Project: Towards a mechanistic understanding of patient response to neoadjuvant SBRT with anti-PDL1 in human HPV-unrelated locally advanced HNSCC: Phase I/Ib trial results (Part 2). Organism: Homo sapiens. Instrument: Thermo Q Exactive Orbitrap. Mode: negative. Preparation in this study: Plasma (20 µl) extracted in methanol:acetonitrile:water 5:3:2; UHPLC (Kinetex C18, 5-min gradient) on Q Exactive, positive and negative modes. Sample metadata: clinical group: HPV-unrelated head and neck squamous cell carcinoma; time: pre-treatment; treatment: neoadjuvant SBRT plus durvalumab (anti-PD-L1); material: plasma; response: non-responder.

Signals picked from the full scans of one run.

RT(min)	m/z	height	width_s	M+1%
1.24	176.949	1.2e4	43	-
1.24	222.030	1.1e4	17	-
1.24	190.928	9.5e3	34	-
1.24	233.062	7.9e3	13	-
1.24	144.040	7.5e3	35	-
1.24	169.047	7.5e3	18	-
1.24	102.932	7.3e3	9	-
1.24	85.064	7.0e3	17	-
1.24	142.040	5.8e3	17	-
1.24	128.009	5.5e3	7	-
1.25	232.975	6.2e3	14	-
1.25	248.054	5.9e3	5	-
1.25	117.044	5.6e3	18	-
1.26	106.927	1.3e4	35	-
1.26	96.976	7.7e3	30	-
1.26	192.077	5.9e3	8	-
1.26	218.959	5.4e3	11	-
1.26	213.149	4.6e3	6	-
1.27	170.081	5.9e3	3	-
1.27	140.001	5.9e3	6	-
1.27	154.050	5.6e3	11	-
1.27	132.944	5.5e3	8	-
1.28	199.097	4.9e3	6	-
1.29	162.967	2.9e4	5	-
1.29	131.035	1.4e4	5	-
1.29	150.946	5.5e3	5	-
1.29	90.922	4.6e3	6	-
1.29	256.959	5.3e3	14	-
1.29	151.025	5.2e3	11	-
1.31	115.001	8.5e3	12	-
1.31	232.921	6.8e3	32	-
1.32	153.029	1.1e4	44	-
1.32	176.969	6.1e3	27	-
1.32	352.997	5.5e3	8	-
1.32	126.038	5.4e3	5	-
1.32	134.071	5.0e3	6	-
1.32	176.983	3.8e3	3	-
1.33	131.035	1.3e4	6	-
1.34	214.071	1.0e4	15	-
1.34	172.993	7.1e4	22	-
1.34	187.097	2.9e4	4	-
1.34	146.060	6.1e3	6	-
1.34	192.964	4.9e3	6	-
1.35	232.059	6.0e4	16	-
1.35	147.044	5.1e4	16	10
1.35	112.026	5.2e3	4	-
1.35	152.034	4.3e3	4	-
1.36	248.033	5.9e3	4	-
1.36	294.029	4.6e3	3	-
1.36	121.014	4.2e3	3	-
1.37	152.070	4.4e3	3	-
1.38	178.050	7.8e4	6	-
1.38	190.050	1.0e4	11	-
1.38	207.077	8.6e3	15	-
1.38	134.060	6.6e3	5	-
1.38	203.990	5.3e3	5	-
1.38	151.014	4.7e3	7	-
1.39	142.061	5.4e3	12	-
1.40	98.011	9.3e3	36	-
1.40	109.998	6.9e3	28	-
1.40	145.014	6.3e3	7	-
1.40	88.987	3.8e4	36	-
1.40	76.002	1.2e4	52	-
1.40	208.939	1.0e4	43	-
1.40	105.029	7.4e3	9	-
1.40	108.027	6.8e3	19	-
1.40	158.938	5.5e3	19	-
1.40	86.006	5.3e3	30	-
1.40	123.007	4.5e3	5	-
1.42	90.932	2.4e4	35	-
1.42	131.035	1.1e4	3	-
1.42	144.044	7.0e3	19	-
1.42	130.094	5.8e3	7	-
1.43	196.842	1.0e5	52	-
1.43	142.899	6.4e4	45	-
1.43	193.910	5.7e4	44	-
1.43	206.861	4.6e4	36	-
1.43	162.967	3.3e4	21	-
1.43	174.889	3.0e4	41	-
1.43	150.888	1.5e4	13	-
1.43	165.836	1.1e4	16	-
1.43	118.898	1.1e4	7	-
1.43	243.909	1.0e4	31	-
1.43	139.014	9.8e3	49	-
1.43	156.040	9.8e3	48	-
1.43	130.050	9.5e3	49	-
1.43	115.001	8.1e3	21	-
1.43	154.946	7.3e3	40	-
1.43	325.818	6.2e3	39	-
1.43	118.927	6.0e3	4	-
1.43	108.922	5.2e3	5	-
1.44	96.008	6.3e4	54	-
1.44	299.802	1.8e4	53	-
1.44	116.053	1.8e4	38	-
1.44	132.029	1.8e4	52	-
1.44	91.930	1.3e4	38	-
1.44	170.056	1.2e4	48	-
1.44	106.013	8.0e3	35	-
1.44	101.974	6.8e3	29	-
1.44	205.072	6.7e3	34	-
